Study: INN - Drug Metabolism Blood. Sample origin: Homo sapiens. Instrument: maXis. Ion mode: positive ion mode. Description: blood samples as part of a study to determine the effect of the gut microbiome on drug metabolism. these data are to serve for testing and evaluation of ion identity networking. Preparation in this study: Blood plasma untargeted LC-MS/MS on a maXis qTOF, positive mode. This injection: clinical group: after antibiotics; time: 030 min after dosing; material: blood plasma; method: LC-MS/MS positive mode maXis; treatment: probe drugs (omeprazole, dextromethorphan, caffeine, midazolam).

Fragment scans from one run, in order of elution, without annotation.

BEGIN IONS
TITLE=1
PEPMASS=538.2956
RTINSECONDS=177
201.0536 14
221.0820 11
253.0506 13
363.9150 18
398.9697 11
415.1555 14
449.2349 12
527.1833 11
535.8251 13
538.2947 100
END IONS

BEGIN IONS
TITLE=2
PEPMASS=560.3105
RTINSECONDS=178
178.1076 8
232.9105 6
268.1245 9
352.0212 6
385.2177 8
446.8866 5
466.9795 6
471.2171 5
549.3416 6
560.3082 100
END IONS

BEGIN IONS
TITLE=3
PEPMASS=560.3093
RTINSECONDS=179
166.0935 13
188.1089 16
313.0616 13
421.0076 18
424.0269 17
474.9219 13
498.7311 14
505.3726 20
557.2811 14
560.3145 100
END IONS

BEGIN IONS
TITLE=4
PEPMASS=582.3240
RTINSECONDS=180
147.1137 13
283.1129 11
285.0888 10
289.8755 14
298.1298 15
299.1149 12
339.0652 10
339.2177 11
558.0151 10
582.3185 100
END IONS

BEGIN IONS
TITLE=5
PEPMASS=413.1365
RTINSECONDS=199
142.9393 100
144.9321 8
160.9473 10
190.9927 10
210.0117 11
251.1243 8
293.1839 15
295.1667 10
335.9607 10
413.1380 20
END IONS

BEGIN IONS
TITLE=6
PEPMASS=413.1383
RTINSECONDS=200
135.0025 6
142.9377 100
191.1417 8
201.1600 7
202.9553 5
254.2043 21
271.2090 6
278.8911 7
376.9944 6
413.1425 14
END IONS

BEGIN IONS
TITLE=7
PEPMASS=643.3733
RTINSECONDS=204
202.2167 28
282.0432 41
413.3039 83
431.3111 85
464.3307 31
472.3005 47
514.2426 24
541.9932 36
557.1055 38
640.3721 100
END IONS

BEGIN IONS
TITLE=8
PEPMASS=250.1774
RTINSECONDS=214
205.0863 8
209.9450 5
227.1200 7
250.1768 100
END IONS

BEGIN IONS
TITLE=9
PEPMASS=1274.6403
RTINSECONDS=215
230.1144 25
257.1212 23
358.1758 25
575.3003 47
1135.0684 24
1144.0758 31
1223.1869 24
1231.0679 30
1253.3062 24
1274.6316 100
END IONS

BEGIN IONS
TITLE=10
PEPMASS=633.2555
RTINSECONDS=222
200.0678 7
213.1055 7
299.1362 42
300.1447 17
301.1169 11
327.1335 8
334.1441 8
399.1615 6
427.1486 7
633.2598 100
END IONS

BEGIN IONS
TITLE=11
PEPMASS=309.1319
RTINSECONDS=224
215.1635 11
242.0808 6
250.8013 11
264.0921 11
309.1292 100
END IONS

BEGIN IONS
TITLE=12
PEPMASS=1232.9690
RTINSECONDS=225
130.0470 28
288.1591 100
416.2102 43
1195.8003 24
1211.5480 29
1214.6642 23
1224.3361 22
1230.5907 26
1230.7228 31
1231.1495 27
END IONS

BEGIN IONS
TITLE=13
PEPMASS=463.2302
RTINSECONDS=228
85.0285 13
141.0172 74
165.0849 18
191.1064 33
205.1216 74
217.1238 38
231.1420 16
285.1866 22
287.2020 100
288.2046 37
END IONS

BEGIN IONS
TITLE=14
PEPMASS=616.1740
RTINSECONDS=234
183.9594 15
186.0162 13
202.9830 11
223.1250 12
267.9344 14
539.9988 23
557.1617 24
570.1875 12
582.2707 21
616.1803 100
END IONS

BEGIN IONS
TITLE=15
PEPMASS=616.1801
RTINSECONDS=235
80.9470 15
167.9975 12
227.9250 10
267.9498 12
269.9357 13
411.9812 14
477.9895 12
557.1664 15
614.1733 11
616.1808 100
END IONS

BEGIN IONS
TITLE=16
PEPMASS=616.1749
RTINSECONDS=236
269.9315 8
335.2098 7
455.9896 9
498.1564 11
499.1434 13
539.9963 10
557.1643 15
558.0086 11
582.1840 7
616.1757 100
END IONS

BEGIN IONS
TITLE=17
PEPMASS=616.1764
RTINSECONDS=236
228.9070 8
365.1358 7
403.8857 8
437.0708 9
498.1454 13
557.1688 18
558.0115 7
558.1618 12
614.1723 7
616.1781 100
END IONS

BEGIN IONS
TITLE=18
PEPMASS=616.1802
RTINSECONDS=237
252.9307 6
269.9368 6
274.9870 6
299.1396 6
476.0025 6
498.1554 21
557.1592 15
592.0120 6
614.1829 10
616.1768 100
END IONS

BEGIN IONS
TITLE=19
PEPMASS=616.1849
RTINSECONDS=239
331.1770 9
331.9514 20
349.9675 8
483.0134 10
496.1739 10
540.0037 10
557.1597 18
558.0081 12
614.1843 23
616.1787 100
END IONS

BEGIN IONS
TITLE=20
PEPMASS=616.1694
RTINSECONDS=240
269.9347 82
331.9501 97
351.9636 61
391.2221 64
413.9726 87
477.9865 100
557.1630 97
558.1625 61
570.0773 61
614.1895 71
END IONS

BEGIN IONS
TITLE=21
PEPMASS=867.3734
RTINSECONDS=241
145.1023 5
437.1919 8
453.1672 100
453.2160 4
454.1696 24
455.1630 10
641.3485 6
643.9996 5
675.3401 4
692.0208 4
END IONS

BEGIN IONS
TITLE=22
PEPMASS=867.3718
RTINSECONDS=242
148.0612 8
317.2227 9
437.1855 15
439.2026 8
453.1639 100
454.1679 56
455.1733 11
663.9992 8
782.4454 10
791.9229 8
END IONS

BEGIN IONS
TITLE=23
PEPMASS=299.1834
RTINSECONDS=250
83.0862 10
139.9166 12
223.1120 8
243.0406 8
253.1761 10
272.8639 8
282.2741 10
283.2934 12
297.1820 9
299.1840 100
END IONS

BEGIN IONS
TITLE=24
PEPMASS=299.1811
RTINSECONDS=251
79.0531 5
206.0793 13
239.1216 10
264.2663 8
287.1604 9
297.1944 12
299.1836 100
END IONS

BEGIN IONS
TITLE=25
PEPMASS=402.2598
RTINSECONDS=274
185.8864 14
270.1758 12
283.2546 22
287.1816 18
316.0755 14
348.2245 12
351.2543 13
356.2623 16
380.7427 13
402.2648 100
END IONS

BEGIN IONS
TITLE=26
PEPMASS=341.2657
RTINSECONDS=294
103.0869 7
132.9907 5
147.1151 7
211.7590 8
212.0162 9
230.8186 5
241.2120 8
298.2542 7
323.0722 5
341.2681 100
END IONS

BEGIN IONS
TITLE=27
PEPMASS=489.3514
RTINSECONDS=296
182.8974 14
260.1813 11
273.1416 11
313.1359 11
341.2480 11
355.2114 12
385.7812 13
388.2613 12
426.3339 12
487.3455 100
END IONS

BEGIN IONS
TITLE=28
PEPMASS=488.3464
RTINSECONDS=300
95.0848 30
191.1438 35
365.2547 32
413.3504 35
441.3378 29
449.2753 29
451.3667 31
468.3741 46
485.3126 41
488.3521 100
END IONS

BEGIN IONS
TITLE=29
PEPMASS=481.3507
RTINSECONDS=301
189.1246 13
261.1167 8
261.2142 8
291.2315 11
339.2614 8
423.3481 11
437.2733 9
479.3303 24
479.3694 16
481.3501 100
END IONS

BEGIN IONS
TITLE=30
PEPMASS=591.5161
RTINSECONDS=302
261.2232 20
317.1810 42
335.1918 24
336.1937 20
506.3336 18
573.4747 20
573.5304 39
574.5107 58
588.5568 30
591.5195 100
END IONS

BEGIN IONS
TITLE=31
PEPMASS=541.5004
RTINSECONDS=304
97.0992 8
333.1406 7
485.1041 9
499.3519 9
501.2364 6
523.4783 11
525.4850 7
526.7584 7
539.3633 10
541.5018 100
END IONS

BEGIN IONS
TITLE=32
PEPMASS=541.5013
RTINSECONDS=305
82.9467 10
101.0620 11
108.0875 13
262.0710 12
273.1697 13
281.1888 16
283.2549 10
523.4913 14
539.3600 25
541.5062 100
END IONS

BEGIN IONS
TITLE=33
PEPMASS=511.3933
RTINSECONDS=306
174.9801 12
187.1290 14
195.1414 11
247.2462 11
269.0252 11
317.2451 24
457.3695 14
509.3215 13
509.3798 100
511.3954 14
END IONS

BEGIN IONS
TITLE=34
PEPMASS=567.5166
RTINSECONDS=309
239.0708 11
282.2773 48
309.3206 14
310.3124 11
311.3052 12
373.2066 26
374.9226 11
526.3297 14
550.4963 13
567.5119 100
END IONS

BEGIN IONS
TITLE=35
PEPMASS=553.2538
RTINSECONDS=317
84.8889 12
181.1109 10
189.1093 10
222.1912 10
320.1587 11
343.2031 9
397.1888 11
550.6337 34
551.6368 25
553.2578 100
END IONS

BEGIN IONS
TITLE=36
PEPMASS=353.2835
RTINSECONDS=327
85.1075 15
131.0880 23
187.0266 17
291.1184 13
295.2838 35
303.6912 13
313.2924 34
331.3005 100
332.3052 27
351.1855 24
END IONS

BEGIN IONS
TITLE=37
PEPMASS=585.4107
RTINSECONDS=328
154.1278 4
206.7721 5
337.2338 6
361.2315 100
362.2329 11
505.2766 6
571.4431 4
582.1978 5
583.3854 5
585.4127 50
END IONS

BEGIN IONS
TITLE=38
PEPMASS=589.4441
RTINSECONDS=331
339.2487 17
340.2477 8
361.2285 5
362.2313 14
363.2280 4
575.4674 7
586.4261 7
587.4157 12
587.5496 100
589.4437 74
END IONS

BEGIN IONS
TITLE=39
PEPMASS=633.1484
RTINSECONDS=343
223.0640 4
225.0665 3
344.0176 4
357.0676 4
371.1006 5
372.0999 4
374.0993 4
517.3238 3
631.4554 4
633.1511 100
END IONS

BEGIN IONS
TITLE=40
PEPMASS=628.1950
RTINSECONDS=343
223.0642 59
281.0507 29
299.0609 29
355.0694 86
356.0718 54
357.0694 46
371.1043 100
372.1033 60
445.1182 30
446.1223 40
END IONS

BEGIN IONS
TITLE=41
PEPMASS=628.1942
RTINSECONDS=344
223.0607 52
281.0518 36
297.0819 66
331.1078 46
355.0675 100
359.0250 38
371.1030 90
372.1031 44
373.1001 26
446.1236 25
END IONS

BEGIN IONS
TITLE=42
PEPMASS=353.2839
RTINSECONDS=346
77.0066 42
89.0393 35
131.0926 59
133.9723 36
147.0779 38
149.1315 39
166.0903 41
188.0527 38
313.2876 53
331.3030 100
END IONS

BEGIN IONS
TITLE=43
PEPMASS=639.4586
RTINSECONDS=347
323.1072 4
339.2466 3
359.2164 22
360.2210 6
361.2290 5
637.3371 2
637.3916 3
637.4454 6
637.5044 3
639.4551 100
END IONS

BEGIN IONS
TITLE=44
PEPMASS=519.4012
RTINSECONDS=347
233.1101 3
239.1621 100
240.1640 15
303.2271 14
304.2373 4
321.2408 4
377.2696 4
378.2733 2
517.3892 11
519.4032 70
END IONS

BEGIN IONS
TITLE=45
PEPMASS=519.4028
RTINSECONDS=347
221.1601 2
237.1454 6
239.1615 100
240.1653 17
257.1765 6
303.2283 20
304.2292 4
517.2075 2
517.3809 6
519.4017 90
END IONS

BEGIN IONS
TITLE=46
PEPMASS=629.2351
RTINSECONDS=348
299.0597 7
331.1052 100
332.1060 27
337.1680 16
343.0995 53
393.1916 10
487.3973 8
585.2505 8
627.4048 9
629.2414 50
END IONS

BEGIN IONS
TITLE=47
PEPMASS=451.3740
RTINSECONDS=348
123.0512 4
165.0879 4
197.2077 4
252.1654 5
261.2215 4
354.8082 4
417.3754 4
449.2007 3
449.3164 11
451.3766 100
END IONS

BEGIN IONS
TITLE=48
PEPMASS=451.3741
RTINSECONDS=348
112.1172 7
161.1340 5
273.0680 8
382.7762 7
385.3349 6
405.3687 7
415.3585 8
416.3488 6
449.3446 6
451.3769 100
END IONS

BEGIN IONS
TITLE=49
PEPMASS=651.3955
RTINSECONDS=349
147.0797 57
231.0424 67
352.1546 64
371.1760 80
391.2007 100
393.1944 95
615.4575 87
619.4349 96
635.3973 74
648.5662 63
END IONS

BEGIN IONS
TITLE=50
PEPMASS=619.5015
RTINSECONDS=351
245.9345 7
337.2355 26
338.2360 7
339.2515 18
455.9927 8
477.9867 9
540.0069 25
558.0145 9
616.4678 5
617.4753 100
END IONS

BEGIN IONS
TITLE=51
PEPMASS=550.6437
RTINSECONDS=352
267.2125 56
307.2802 57
400.3711 61
419.3917 100
497.4196 65
515.4567 72
516.4489 74
517.4620 58
531.4378 62
547.4349 61
END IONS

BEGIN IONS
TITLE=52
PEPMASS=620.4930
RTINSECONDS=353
337.2360 16
339.2496 25
340.2545 11
455.9844 11
477.9887 14
540.0057 63
558.0158 20
617.4757 100
618.4785 51
620.4917 36
END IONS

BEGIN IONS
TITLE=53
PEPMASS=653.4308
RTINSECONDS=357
170.9956 17
371.1732 23
373.1898 69
389.1822 30
391.2000 100
392.2011 36
393.1930 58
394.1987 16
619.4301 22
653.4261 64
END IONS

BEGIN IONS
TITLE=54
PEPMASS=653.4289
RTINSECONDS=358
281.2510 11
373.1901 28
389.1800 21
390.1881 11
391.2015 100
392.2017 37
393.1939 37
394.1968 16
619.4384 12
653.4243 51
END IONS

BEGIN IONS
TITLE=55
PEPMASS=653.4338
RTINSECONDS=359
229.0404 15
283.0905 15
299.2624 14
371.1700 29
373.1834 53
389.1823 15
391.1957 100
393.1972 27
619.4248 14
653.4271 51
END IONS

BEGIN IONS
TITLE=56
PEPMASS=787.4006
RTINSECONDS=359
137.0561 5
339.2570 11
340.2498 10
617.4700 8
618.4744 9
619.4905 100
620.4917 43
620.5558 7
621.4980 15
663.4481 6
END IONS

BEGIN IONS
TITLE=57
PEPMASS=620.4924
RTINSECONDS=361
337.2392 8
339.2504 64
340.2534 12
393.9664 14
475.9953 6
477.9913 12
540.0071 30
617.4731 26
618.4728 12
620.4941 100
END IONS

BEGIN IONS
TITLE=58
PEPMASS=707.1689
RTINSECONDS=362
114.0632 2
224.0659 4
371.1028 2
372.1061 3
429.0758 2
431.0785 2
447.1143 3
641.4709 3
705.5394 2
707.1688 100
END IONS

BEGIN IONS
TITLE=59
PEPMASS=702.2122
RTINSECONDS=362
223.0633 34
355.0704 100
356.0758 24
359.0299 22
371.1027 59
372.1038 24
373.1033 24
429.0895 38
445.1278 26
663.4556 24
END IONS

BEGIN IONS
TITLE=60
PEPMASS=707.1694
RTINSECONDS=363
224.0628 3
371.0985 3
372.1007 6
373.0974 3
429.0849 5
430.0865 3
431.0835 3
446.1176 3
644.0148 3
707.1702 100
END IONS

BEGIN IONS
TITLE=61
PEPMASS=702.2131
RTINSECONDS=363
281.0509 30
297.0805 30
341.0177 23
355.0690 100
356.0745 30
371.1001 89
372.1024 43
429.0933 46
430.0947 27
664.4535 28
END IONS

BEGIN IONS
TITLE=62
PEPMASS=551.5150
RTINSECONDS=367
240.0539 31
246.0694 31
269.2256 33
298.3471 52
329.1103 33
376.9375 44
497.4435 68
509.3102 36
534.4600 37
551.5133 100
END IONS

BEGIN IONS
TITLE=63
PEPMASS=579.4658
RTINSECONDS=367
80.9487 30
165.1665 28
190.8965 27
279.2303 27
405.3853 32
457.9059 27
559.4702 100
561.4913 37
576.4633 41
577.4767 29
END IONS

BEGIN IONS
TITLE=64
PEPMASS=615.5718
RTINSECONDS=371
170.9632 26
220.8797 29
221.0086 24
238.9859 24
280.2504 28
339.2476 100
343.2299 29
521.3099 30
613.3860 26
613.4336 73
END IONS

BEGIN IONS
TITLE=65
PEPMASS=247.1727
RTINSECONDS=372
80.9482 9
124.0856 100
125.0900 21
127.0487 4
149.0635 4
165.1116 13
166.1160 5
206.1437 4
240.8703 5
247.1696 4
END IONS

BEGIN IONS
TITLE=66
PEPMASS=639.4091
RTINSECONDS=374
189.1091 11
209.0063 13
324.2040 17
469.2394 11
480.3209 11
603.4279 100
604.4307 30
604.5255 13
605.4603 14
637.4298 20
END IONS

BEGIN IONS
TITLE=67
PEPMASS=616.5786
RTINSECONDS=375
174.9789 34
283.8500 40
331.9559 34
337.1667 43
339.2586 72
478.0086 50
540.0013 100
558.0171 32
613.4497 38
616.5840 89
END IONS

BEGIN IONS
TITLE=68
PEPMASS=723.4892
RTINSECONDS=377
495.2620 4
551.3229 6
552.3340 4
608.3849 6
663.4530 17
664.4542 7
665.4651 5
685.4359 100
686.4374 39
687.4351 6
END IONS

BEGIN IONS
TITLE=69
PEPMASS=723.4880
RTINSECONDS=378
382.7802 3
551.3229 4
607.3963 9
648.1379 4
663.4543 12
664.4452 7
665.4503 3
685.4382 100
686.4395 33
687.4402 7
END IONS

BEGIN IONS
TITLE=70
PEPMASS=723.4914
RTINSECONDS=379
439.2085 3
495.2575 5
551.3260 6
607.3900 5
608.4077 3
663.4525 15
664.4553 4
685.4338 100
686.4353 23
687.4415 8
END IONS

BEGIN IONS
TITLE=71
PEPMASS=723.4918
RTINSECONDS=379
439.2068 3
551.3354 8
607.3893 10
608.4036 3
663.4469 20
664.4578 12
685.3700 3
685.4368 100
686.4402 39
687.4358 3
END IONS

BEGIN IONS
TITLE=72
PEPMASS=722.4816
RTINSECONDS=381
327.0758 5
439.2017 7
495.2679 12
551.3253 6
607.4011 10
663.4539 18
664.4644 15
665.4411 6
685.4375 100
686.4402 30
END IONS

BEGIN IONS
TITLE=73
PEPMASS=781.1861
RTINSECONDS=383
167.0508 6
300.0653 6
341.0151 8
356.0746 8
371.1020 9
430.0988 12
446.1244 7
447.1111 6
777.5238 6
781.1890 100
END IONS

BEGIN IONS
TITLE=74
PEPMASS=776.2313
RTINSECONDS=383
223.0640 84
281.0520 54
355.0664 100
356.0717 51
359.0299 54
371.1006 80
429.0847 41
432.1000 39
445.1153 47
446.1253 48
END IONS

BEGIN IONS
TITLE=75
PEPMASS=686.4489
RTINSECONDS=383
190.7909 2
190.9138 2
229.1927 2
269.1536 2
276.8032 2
400.8093 2
625.0046 2
645.4623 2
648.4625 2
686.4402 100
END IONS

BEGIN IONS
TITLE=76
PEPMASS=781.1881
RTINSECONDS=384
355.0678 14
356.0752 8
357.0669 5
371.1008 9
372.0990 8
373.0967 5
430.1017 6
445.1253 7
446.1301 5
781.1880 100
END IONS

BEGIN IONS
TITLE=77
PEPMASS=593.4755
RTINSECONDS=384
185.1565 27
309.3240 56
310.3060 100
317.2109 19
327.3346 55
339.2494 40
340.2490 28
465.0221 22
507.6682 21
593.4717 98
END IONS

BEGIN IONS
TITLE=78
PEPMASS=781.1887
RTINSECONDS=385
223.0645 4
297.0829 7
299.0814 5
355.0675 5
371.1006 6
372.1073 11
429.0894 5
430.0912 6
445.1186 6
781.1887 100
END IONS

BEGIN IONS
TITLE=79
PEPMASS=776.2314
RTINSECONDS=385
223.0638 69
281.0522 100
285.0132 37
299.0624 78
341.0245 38
355.0652 96
359.0310 50
371.1018 99
372.1055 32
445.1277 53
END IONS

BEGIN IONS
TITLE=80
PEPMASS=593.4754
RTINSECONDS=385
83.0890 14
137.0488 11
186.1205 12
307.1115 14
310.3098 99
311.3175 14
321.2382 12
327.3352 41
591.4483 12
593.4798 100
END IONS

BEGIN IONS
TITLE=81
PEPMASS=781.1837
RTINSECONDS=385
113.0772 5
283.0419 5
356.0700 5
360.0124 5
371.1032 9
373.0963 5
385.2574 7
430.0883 6
445.1289 5
781.1874 100
END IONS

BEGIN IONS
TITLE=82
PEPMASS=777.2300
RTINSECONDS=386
223.0638 44
224.0667 29
281.0564 29
355.0688 100
358.0701 30
371.1014 71
371.1561 29
372.1032 51
373.0909 52
429.0915 30
END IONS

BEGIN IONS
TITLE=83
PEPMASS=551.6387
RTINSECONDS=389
123.0413 8
139.9663 8
149.1308 10
204.8627 9
298.3414 10
323.1155 13
349.2997 10
380.7700 8
479.4504 8
551.6346 100
END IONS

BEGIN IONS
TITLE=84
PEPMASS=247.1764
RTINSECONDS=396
80.9479 5
124.0566 4
124.0867 100
125.0892 14
189.1150 9
206.1395 4
END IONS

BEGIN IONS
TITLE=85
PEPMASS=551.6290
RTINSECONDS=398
204.9395 9
213.9902 9
216.9188 20
217.0965 10
226.9453 10
297.3246 9
303.9817 14
321.1721 12
443.0630 9
551.6328 100
END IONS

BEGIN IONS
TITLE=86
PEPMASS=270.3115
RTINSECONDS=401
87.0545 8
99.0811 12
186.2207 6
188.1159 10
200.8554 7
228.1246 7
254.2510 11
270.3150 100
END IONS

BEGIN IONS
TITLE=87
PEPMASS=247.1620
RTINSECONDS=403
80.9472 17
107.9691 4
124.0861 100
125.0898 9
148.0855 4
188.8828 4
190.1044 4
206.1436 4
217.8832 4
229.8617 4
END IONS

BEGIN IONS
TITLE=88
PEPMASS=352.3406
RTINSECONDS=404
75.0246 13
80.9468 23
123.0872 12
129.1095 13
159.1255 14
287.2737 19
329.3279 100
330.2983 12
330.3295 31
352.3428 29
END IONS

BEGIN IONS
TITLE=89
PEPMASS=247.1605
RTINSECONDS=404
80.9465 17
117.0860 8
124.0857 100
125.0900 5
148.0860 23
165.1124 8
204.9927 8
206.1406 4
232.8699 6
END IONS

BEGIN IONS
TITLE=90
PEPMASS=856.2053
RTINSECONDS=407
282.0488 9
283.8491 9
285.0105 9
299.0818 10
301.0683 12
357.0650 22
373.0921 21
447.1229 13
623.7776 9
856.2094 100
END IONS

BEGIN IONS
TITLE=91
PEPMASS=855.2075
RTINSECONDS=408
299.0603 10
355.0642 22
356.0697 15
357.0657 16
372.0999 14
373.1015 22
431.0967 11
435.1299 11
447.1088 15
855.1987 100
END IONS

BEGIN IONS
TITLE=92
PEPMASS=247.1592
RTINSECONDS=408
80.9467 16
124.0865 100
125.0890 21
126.1215 4
138.0651 7
149.0937 6
165.9651 7
189.1099 6
221.9184 6
END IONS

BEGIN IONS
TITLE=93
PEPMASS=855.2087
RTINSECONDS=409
281.0433 10
307.1170 7
313.0985 7
355.0667 13
356.0699 12
357.0682 11
372.0914 10
447.1215 17
575.3808 7
855.2123 100
END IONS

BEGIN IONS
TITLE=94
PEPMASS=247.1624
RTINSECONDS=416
80.9458 5
124.0866 100
131.9401 4
148.0853 12
163.9623 4
206.9782 4
207.1413 3
208.1282 3
208.7963 3
247.1636 11
END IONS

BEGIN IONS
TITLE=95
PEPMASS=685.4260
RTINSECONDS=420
80.9463 71
136.0446 71
209.0779 73
326.9716 65
343.8756 92
384.9254 98
457.2054 67
629.3723 100
657.1744 71
683.4340 98
END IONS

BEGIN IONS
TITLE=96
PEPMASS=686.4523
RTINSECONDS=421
140.9011 18
190.8985 16
216.9227 14
240.9807 14
330.8418 30
339.7931 14
348.8730 14
369.7860 15
415.2532 15
686.4442 100
END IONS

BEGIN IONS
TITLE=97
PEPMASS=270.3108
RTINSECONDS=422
82.9453 5
83.0817 6
116.9726 5
148.0217 5
186.2193 8
211.0200 5
231.1562 4
254.1373 8
270.3135 100
END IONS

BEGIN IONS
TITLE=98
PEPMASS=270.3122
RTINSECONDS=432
80.9481 10
95.0875 8
135.0041 8
148.0741 7
186.2188 5
204.0500 9
213.1132 9
254.2505 10
255.2596 11
270.3127 100
END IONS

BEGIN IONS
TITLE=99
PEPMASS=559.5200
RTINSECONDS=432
107.9702 93
135.0062 95
216.9137 73
268.8951 100
284.8545 91
304.8961 68
336.9866 86
354.0066 75
419.2168 70
435.0702 80
END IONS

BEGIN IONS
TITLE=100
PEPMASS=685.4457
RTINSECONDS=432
80.9486 12
164.0319 17
222.8851 13
302.8586 11
311.1471 12
315.1961 14
330.8359 11
439.2397 14
494.8674 12
685.4370 100
END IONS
